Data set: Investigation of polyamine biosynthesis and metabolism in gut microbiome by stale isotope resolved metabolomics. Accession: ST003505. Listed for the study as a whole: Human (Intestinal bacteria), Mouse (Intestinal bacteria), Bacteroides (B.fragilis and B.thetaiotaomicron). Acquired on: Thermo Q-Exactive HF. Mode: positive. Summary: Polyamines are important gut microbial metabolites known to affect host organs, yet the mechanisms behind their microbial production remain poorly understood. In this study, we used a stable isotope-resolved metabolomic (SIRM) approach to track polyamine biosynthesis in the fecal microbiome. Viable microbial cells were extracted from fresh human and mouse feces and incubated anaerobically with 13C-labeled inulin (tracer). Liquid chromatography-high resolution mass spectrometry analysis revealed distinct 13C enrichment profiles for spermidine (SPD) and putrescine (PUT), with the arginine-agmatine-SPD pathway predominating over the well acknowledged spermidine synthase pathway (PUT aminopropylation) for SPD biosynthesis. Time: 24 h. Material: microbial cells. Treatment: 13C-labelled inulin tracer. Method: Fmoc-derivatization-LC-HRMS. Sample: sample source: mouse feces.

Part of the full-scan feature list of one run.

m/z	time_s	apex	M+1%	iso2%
139.112	1106	1.3e6	-	-
130.123	1106	8.8e5	-	-
80.050	1106	9.7e5	-	-
89.060	1107	3.8e6	-	-
81.070	1107	2.0e6	-	-
88.112	1107	1.5e6	-	-
108.053	1107	1.0e6	-	-
130.154	1107	1.8e6	-	-
136.021	1107	1.7e6	-	-
114.091	1108	2.3e6	-	-
79.055	1108	1.7e6	-	-
81.070	1108	2.0e6	10	-
120.024	1108	1.3e6	-	-
130.164	1109	1.5e6	-	-
104.050	1109	4.4e6	-	-
80.050	1109	9.8e5	-	-
113.964	1110	3.5e6	-	-
102.128	1110	2.4e6	-	-
89.060	1110	3.9e6	-	-
79.055	1110	1.6e6	-	-
114.091	1111	2.2e6	-	-
143.039	1111	8.7e5	-	-
98.512	1111	3.2e6	-	-
116.053	1111	1.8e6	-	-
130.154	1112	1.4e6	-	-
131.156	1112	7.4e5	-	-
89.060	1112	3.9e6	-	-
81.070	1113	2.1e6	-	-
91.039	1113	1.9e6	-	-
106.992	1113	7.4e5	-	-
83.086	1113	7.2e5	-	-
139.112	1113	1.2e6	-	-
115.112	1113	1.1e6	-	-
79.055	1113	1.7e6	-	-
102.013	1113	6.9e5	-	-
89.060	1114	4.2e6	-	-
101.096	1114	1.6e6	-	-
104.050	1115	4.3e6	-	-
114.091	1115	2.1e6	-	-
79.055	1116	1.7e6	-	-
113.964	1116	2.8e6	-	-
130.154	1116	1.4e6	-	-
80.050	1116	1.1e6	-	-
116.053	1117	1.8e6	-	-
130.008	1117	1.3e6	-	-
131.156	1118	6.9e5	-	-
116.053	1118	1.6e6	-	-
130.966	1118	1.4e6	-	-
130.123	1118	7.1e5	-	-
120.024	1119	1.3e6	-	-
114.091	1119	2.1e6	-	-
102.128	1119	2.3e6	-	-
139.112	1119	1.2e6	-	-
85.065	1120	8.1e5	-	-
113.964	1121	2.5e6	-	-
88.113	1121	1.5e6	-	-
89.060	1121	4.1e6	-	-
79.055	1121	1.9e6	-	-
114.091	1122	2.3e6	-	-
130.154	1122	1.5e6	-	-
113.964	1122	2.7e6	-	-
80.050	1122	9.8e5	-	-
81.070	1123	2.0e6	-	-
98.512	1123	2.1e6	-	-
120.024	1123	1.5e6	-	-
131.156	1123	7.6e5	-	-
148.977	1123	7.0e5	-	-
141.958	1123	9.5e5	-	-
89.060	1124	4.0e6	-	-
116.053	1124	1.9e6	-	-
130.155	1124	1.3e6	5	-
115.112	1124	1.1e6	-	-
300.060	1124	7.6e5	-	-
91.039	1124	1.9e6	4	-
130.966	1124	1.4e6	-	-
85.065	1124	8.4e5	-	-
101.096	1124	1.7e6	-	-
104.050	1125	4.8e6	-	-
136.021	1125	1.7e6	-	-
89.060	1125	4.2e6	-	-
116.053	1125	1.7e6	2	-
85.065	1126	8.2e5	-	-
81.070	1126	2.1e6	-	-
130.154	1126	1.4e6	-	-
80.050	1127	1.0e6	-	-
102.128	1127	2.3e6	-	-
139.111	1127	1.4e6	-	-
89.060	1128	3.9e6	-	-
130.154	1128	1.5e6	-	-
80.050	1129	1.0e6	-	-
97.101	1129	6.4e5	-	-
130.154	1129	1.4e6	-	-
98.512	1130	1.9e6	-	-
120.024	1130	1.5e6	13	-
81.070	1130	2.2e6	-	-
101.096	1130	1.7e6	-	-
102.128	1131	2.4e6	-	-
114.091	1131	2.2e6	-	-
130.123	1131	8.2e5	-	-
149.045	1131	6.4e5	-	-
91.039	1131	1.8e6	-	-
80.050	1131	9.7e5	-	-
102.013	1131	6.8e5	-	-
89.060	1132	4.1e6	-	-
101.096	1132	1.6e6	-	-
106.992	1132	7.1e5	-	-
91.039	1133	1.9e6	-	-
97.101	1133	6.1e5	-	-
89.060	1133	3.9e6	-	-
87.081	1133	8.7e5	-	-
130.966	1134	1.3e6	-	-
139.111	1134	1.2e6	-	-
79.055	1134	1.8e6	-	-
101.096	1134	1.7e6	-	-
116.053	1135	1.8e6	-	-
80.050	1135	8.6e5	-	-
97.101	1135	6.3e5	-	-
102.128	1135	2.3e6	-	-
149.977	1135	6.8e5	-	-
91.039	1136	1.7e6	-	-
89.060	1136	3.9e6	-	-
81.070	1136	2.1e6	-	-
136.021	1136	1.6e6	-	-
80.050	1137	1.0e6	-	-
89.060	1137	4.1e6	-	-
101.096	1137	1.6e6	-	-
130.966	1137	1.1e6	-	-
120.024	1138	1.3e6	-	-
102.128	1138	2.4e6	-	-
101.096	1138	1.4e6	-	-
113.964	1138	1.8e6	-	-
81.070	1139	2.2e6	-	-
115.112	1139	1.1e6	-	-
130.008	1139	1.2e6	-	-
136.021	1140	1.7e6	-	-
130.154	1140	1.4e6	-	-
131.157	1140	6.2e5	14	-
139.112	1141	1.3e6	-	-
85.065	1141	9.3e5	-	-
104.050	1141	4.6e6	-	-
81.070	1141	2.1e6	-	-
79.055	1141	1.8e6	-	-
101.096	1141	1.6e6	-	-
120.024	1142	1.1e6	16	-
114.091	1142	2.2e6	-	-
116.053	1142	1.8e6	-	-
130.123	1142	7.5e5	-	-
130.155	1143	1.5e6	-	-
116.053	1143	1.8e6	-	-
81.070	1144	2.1e6	-	-
130.966	1144	1.1e6	-	-
114.091	1144	2.2e6	-	-
102.128	1144	2.3e6	-	-
139.112	1144	1.1e6	-	-
136.021	1145	1.7e6	-	-
89.060	1145	4.1e6	-	-
91.039	1145	1.9e6	-	-
88.113	1145	1.4e6	-	-
89.060	1146	4.2e6	-	-
85.065	1146	8.9e5	-	-
139.112	1147	1.2e6	-	-
131.156	1147	6.7e5	-	-
88.112	1148	1.4e6	-	-
87.044	1148	6.1e5	-	-
102.128	1148	2.3e6	-	-
130.966	1148	1.2e6	-	-
115.112	1148	1.1e6	-	-
116.053	1149	1.8e6	-	-
101.096	1149	1.7e6	-	-
108.053	1149	9.4e5	4	-
130.123	1149	8.3e5	-	-
130.166	1149	6.6e5	-	-
81.070	1151	2.1e6	-	-
101.096	1152	1.7e6	-	-
89.060	1152	4.0e6	-	-
114.091	1152	2.4e6	-	-
116.053	1152	1.8e6	-	-
79.055	1152	1.7e6	-	-
130.966	1152	1.1e6	-	-
83.086	1153	7.7e5	-	-
81.070	1153	2.1e6	-	-
131.156	1153	7.2e5	-	-
91.039	1154	1.9e6	-	-
104.050	1154	5.1e6	9	-
89.060	1154	4.4e6	-	-
101.096	1154	1.8e6	-	-
98.512	1154	9.4e5	-	-
85.065	1154	9.2e5	-	-
121.101	1154	9.0e5	-	-
114.091	1155	2.1e6	-	-
130.164	1155	1.5e6	-	-
98.512	1155	1.3e6	-	-
149.977	1155	7.3e5	-	-
81.070	1156	2.2e6	-	-
130.155	1156	1.5e6	-	-
120.024	1156	1.3e6	-	-
130.966	1156	1.1e6	-	-
102.013	1156	6.7e5	-	-
102.128	1156	2.5e6	-	-
114.091	1157	2.1e6	-	-
91.039	1157	2.0e6	-	-
115.112	1157	1.2e6	-	-
87.081	1158	9.5e5	-	-
89.060	1158	4.3e6	-	-
101.096	1159	1.8e6	-	-
79.055	1159	1.7e6	-	-
85.065	1159	9.5e5	-	-
130.154	1159	1.3e6	-	-
116.053	1160	1.9e6	-	-
81.070	1160	2.1e6	-	-
136.021	1160	1.7e6	-	-
114.091	1160	2.4e6	-	-
91.039	1160	1.9e6	-	-
88.112	1161	1.3e6	-	-
372.100	1161	8.9e5	-	-
139.111	1161	1.3e6	-	-
131.156	1161	7.7e5	-	-
108.053	1162	9.9e5	-	-
79.055	1162	1.7e6	-	-
130.163	1163	1.1e6	-	-
102.128	1164	2.4e6	-	-
80.050	1164	1.0e6	-	-
89.060	1164	4.2e6	-	-
101.096	1164	1.5e6	-	-
130.155	1165	1.4e6	-	-
102.128	1165	2.1e6	-	-
79.055	1165	1.7e6	-	-
299.061	1166	3.8e6	-	-
137.059	1166	6.8e5	-	-
81.070	1166	2.1e6	-	-
91.039	1166	1.8e6	-	-
297.082	1167	4.5e6	-	-
116.053	1167	1.9e6	-	-
299.078	1167	6.5e5	-	-
91.039	1168	1.9e6	-	-
136.021	1168	1.7e6	-	-
114.091	1168	2.1e6	-	-
79.055	1168	1.6e6	9	-
85.065	1168	9.0e5	9	-
79.055	1169	1.6e6	9	-
130.966	1170	9.5e5	-	-
89.060	1171	4.1e6	-	-
102.128	1171	2.4e6	-	-
130.123	1171	7.8e5	-	-
120.024	1172	1.3e6	-	-
115.112	1172	1.1e6	-	-
85.065	1172	9.1e5	-	-
101.096	1173	1.7e6	10	-
89.060	1173	4.0e6	-	-
116.053	1173	1.9e6	-	-
115.112	1173	1.3e6	-	-
80.050	1173	9.7e5	9	-
81.070	1174	2.3e6	-	-
130.154	1174	1.4e6	-	-
89.060	1174	4.4e6	-	-
91.039	1175	2.0e6	-	-
101.096	1175	1.7e6	-	-
79.055	1175	1.7e6	-	-
115.112	1175	1.1e6	-	-
224.062	1175	1.0e6	-	-
85.065	1175	9.4e5	-	-
114.091	1175	2.3e6	-	-
88.113	1175	1.1e6	-	-
225.060	1175	8.4e5	-	-
116.053	1176	1.8e6	-	-
120.024	1176	1.4e6	-	-
130.966	1176	1.0e6	-	-
135.117	1178	1.4e6	-	-
130.154	1178	1.2e6	-	-
89.060	1178	4.2e6	-	-
91.039	1178	2.0e6	-	-
130.008	1178	1.2e6	-	-
116.053	1179	1.9e6	-	-
79.055	1179	1.9e6	-	-
85.065	1179	9.2e5	-	-
129.127	1179	8.6e5	10	13
102.092	1179	7.0e5	10	-
97.101	1179	6.6e5	-	-
81.070	1179	2.2e6	-	-
87.081	1179	8.9e5	-	-
101.096	1179	1.7e6	-	-
136.021	1180	1.8e6	-	-
102.128	1180	2.5e6	-	-
80.050	1180	9.7e5	-	-
130.123	1181	7.6e5	-	-
120.024	1181	1.4e6	-	-
102.013	1181	6.6e5	-	-
101.096	1182	1.6e6	-	-
114.091	1182	2.3e6	-	-
113.964	1182	1.2e6	-	-
130.966	1182	1.0e6	-	-
130.155	1182	1.5e6	-	-
116.053	1183	2.0e6	-	-
139.111	1183	1.2e6	-	-
108.053	1183	9.7e5	4	-
81.070	1183	2.2e6	-	-
89.060	1183	4.3e6	-	-
91.039	1183	1.9e6	-	-
136.021	1183	1.7e6	-	-
101.096	1183	1.7e6	-	-
115.112	1183	1.2e6	-	-
137.132	1183	1.1e6	-	-
85.065	1183	9.4e5	-	-
83.086	1183	8.3e5	-	-
127.112	1183	7.1e5	-	-
131.156	1184	6.6e5	-	-
116.053	1184	1.8e6	2	-
143.143	1185	9.3e5	-	-
81.070	1185	2.3e6	-	-
130.154	1185	1.2e6	-	-
89.060	1185	4.0e6	-	-
102.128	1186	2.3e6	-	-
130.154	1186	1.5e6	-	-
130.154	1186	1.3e6	-	-
79.055	1187	1.7e6	-	-
98.512	1187	9.2e5	-	-
91.039	1188	1.8e6	-	-
106.992	1188	6.4e5	-	-
81.070	1188	2.1e6	-	-
79.055	1188	1.7e6	-	-
102.128	1189	2.3e6	-	-
116.053	1189	1.7e6	-	-
88.113	1190	1.4e6	-	-
139.112	1190	1.2e6	-	-
104.050	1190	4.7e6	-	-
153.127	1191	2.8e6	-	-
81.070	1191	2.1e6	-	-
281.051	1191	1.1e6	-	-
298.081	1191	8.9e5	-	-
91.039	1191	1.9e6	6	-
85.065	1191	9.1e5	-	-
150.026	1191	8.9e5	-	-
87.081	1191	8.3e5	-	-
102.128	1193	2.3e6	-	-
116.053	1193	1.8e6	2	-
80.050	1193	9.7e5	-	-
89.060	1193	4.2e6	-	-
114.091	1193	2.2e6	-	-
102.013	1194	6.3e5	-	-
91.039	1194	1.9e6	-	-
79.055	1194	1.8e6	-	-
225.042	1194	6.4e5	-	-
371.100	1195	3.0e6	-	-
81.070	1195	2.3e6	-	-
114.091	1195	2.2e6	-	-
115.112	1195	1.1e6	-	-
130.154	1196	1.4e6	-	-
130.966	1196	8.8e5	-	-
139.112	1196	1.3e6	-	-
104.050	1197	4.6e6	-	-
116.053	1197	1.9e6	-	-
115.112	1197	1.1e6	-	-
114.091	1197	2.3e6	-	-
271.263	1197	6.3e5	-	-
89.060	1198	4.1e6	-	-
81.070	1198	2.1e6	-	-
85.065	1198	9.2e5	-	-
80.050	1198	1.0e6	9	-
130.123	1198	6.8e5	-	-
136.021	1199	1.7e6	-	-
108.053	1199	9.4e5	-	-
131.156	1199	6.8e5	-	-
102.128	1199	2.3e6	8	-
116.053	1199	1.7e6	-	-
130.155	1199	1.4e6	-	-
115.112	1199	1.1e6	-	-
104.050	1200	4.7e6	-	-
101.096	1200	1.6e6	-	-
102.128	1200	2.1e6	-	-
81.070	1200	2.0e6	-	-
91.039	1200	1.8e6	-	-
115.112	1200	1.1e6	-	-
80.050	1201	8.7e5	-	-
81.070	1202	1.3e6	-	-
91.039	1209	1.2e6	-	-
281.050	1209	1.2e6	-	-
130.966	1209	7.6e5	-	-
99.512	1209	6.6e5	-	-
136.021	1209	6.3e5	-	-
89.060	1210	1.2e6	-	-
223.063	1212	5.0e6	3	10
297.082	1212	2.8e6	-	-
149.023	1212	2.8e6	9	-
158.961	1212	2.6e6	3	-
128.951	1212	2.4e6	2	-
299.061	1212	1.7e6	-	-
153.127	1212	1.3e6	9	-
371.101	1212	1.2e6	29	19
116.053	1212	1.2e6	3	-
135.117	1212	1.2e6	-	-
279.159	1212	9.2e5	17	-
121.101	1212	8.2e5	12	-
158.003	1212	8.1e5	5	-
114.091	1212	7.9e5	7	-
171.149	1212	7.0e5	11	-
137.132	1212	6.3e5	-	-
224.063	1212	6.1e5	10	6
101.060	1212	4.2e6	-	-
104.050	1212	3.7e6	-	-
89.060	1212	3.1e6	-	-
